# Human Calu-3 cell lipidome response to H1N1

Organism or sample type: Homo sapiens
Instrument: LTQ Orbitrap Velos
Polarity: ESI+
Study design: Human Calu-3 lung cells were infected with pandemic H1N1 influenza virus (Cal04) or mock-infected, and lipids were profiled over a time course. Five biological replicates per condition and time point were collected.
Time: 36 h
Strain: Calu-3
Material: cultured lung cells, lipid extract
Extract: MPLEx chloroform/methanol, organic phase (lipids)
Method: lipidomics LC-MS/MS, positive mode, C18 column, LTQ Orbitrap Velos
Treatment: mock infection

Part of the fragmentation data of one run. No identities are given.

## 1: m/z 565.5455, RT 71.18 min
#mz | Relative intensity
308.314 | 100
309.371 | 50
253.283 | 43
290.276 | 43
239.210 | 42
123.086 | 32
281.252 | 29
323.388 | 27
221.236 | 27
149.134 | 21
324.372 | 21
156.177 | 20
325.353 | 18
142.177 | 18
137.152 | 17
136.136 | 16
177.189 | 16
163.158 | 16

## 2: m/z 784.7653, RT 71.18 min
#mz | Relative intensity
183.994 | 100
766.730 | 78
749.834 | 69
460.275 | 49
501.510 | 25
457.297 | 23
686.799 | 21
767.495 | 20
524.385 | 20
329.270 | 19
755.332 | 17
441.455 | 17
339.289 | 17
487.528 | 16
739.931 | 16
724.786 | 15
377.194 | 15
708.418 | 14

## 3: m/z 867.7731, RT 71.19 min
#mz | Relative intensity
537.498 | 100
611.648 | 85
625.636 | 31
627.679 | 30
313.317 | 29
849.770 | 22
612.708 | 9
563.749 | 9
314.374 | 8
287.257 | 6
369.307 | 6
585.585 | 5

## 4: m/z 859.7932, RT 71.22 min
#mz | Relative intensity
184.073 | 100
185.077 | 23
186.078 | 15

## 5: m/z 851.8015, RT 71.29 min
#mz | Relative intensity
570.225 | 100
627.427 | 50
206.959 | 28
537.609 | 20
595.226 | 19
834.662 | 17
771.447 | 8

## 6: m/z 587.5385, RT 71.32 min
#mz | Relative intensity
307.291 | 100
529.515 | 64
289.244 | 49
569.668 | 44
305.299 | 35
319.278 | 30
321.356 | 27
531.632 | 25
163.038 | 21
403.424 | 18
461.450 | 15
149.178 | 15
245.167 | 14
135.136 | 14
489.468 | 11
249.275 | 11
137.129 | 10
419.463 | 9

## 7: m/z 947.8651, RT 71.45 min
#mz | Relative intensity
947.871 | 100
887.925 | 60
577.559 | 42
605.675 | 40
929.782 | 26
603.742 | 25
665.680 | 22
930.801 | 18
646.688 | 17
666.688 | 12
631.782 | 11
927.984 | 11
663.581 | 10
853.785 | 10
831.616 | 9
634.595 | 9
938.472 | 9
676.343 | 8

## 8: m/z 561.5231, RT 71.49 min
#mz | Relative intensity
307.378 | 100
245.298 | 60
305.248 | 49
319.346 | 38
135.045 | 34
289.307 | 32
163.146 | 31
207.171 | 25
123.086 | 22
287.308 | 21
325.107 | 19
219.138 | 18
279.203 | 17
137.032 | 15
121.152 | 15
177.124 | 15
449.410 | 13
141.040 | 12

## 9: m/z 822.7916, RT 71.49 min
#mz | Relative intensity
184.073 | 100
549.488 | 27
577.515 | 21
523.468 | 15
466.723 | 8
105.922 | 7
736.789 | 7
178.068 | 7
737.634 | 7
720.460 | 7
288.832 | 7
219.902 | 7
131.140 | 7
734.456 | 7
539.775 | 6
216.865 | 6
277.160 | 6
252.829 | 6

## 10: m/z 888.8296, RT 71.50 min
#mz | Relative intensity
632.675 | 100
604.519 | 44
603.655 | 38
631.724 | 24
606.608 | 24
605.669 | 22
870.838 | 16
576.584 | 11
530.609 | 9
558.683 | 8
871.748 | 6
313.316 | 6
557.461 | 6
529.634 | 5
633.841 | 4

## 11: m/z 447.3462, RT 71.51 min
#mz | Relative intensity
429.371 | 100
331.213 | 23
119.142 | 12
321.374 | 9
428.719 | 8
431.250 | 5

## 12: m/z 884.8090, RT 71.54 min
#mz | Relative intensity
599.964 | 100
627.706 | 77
601.539 | 67
628.778 | 64
600.594 | 45
602.567 | 38
605.765 | 28
573.708 | 23
435.169 | 14
846.423 | 11
527.386 | 10
580.523 | 10
845.286 | 9
577.851 | 8
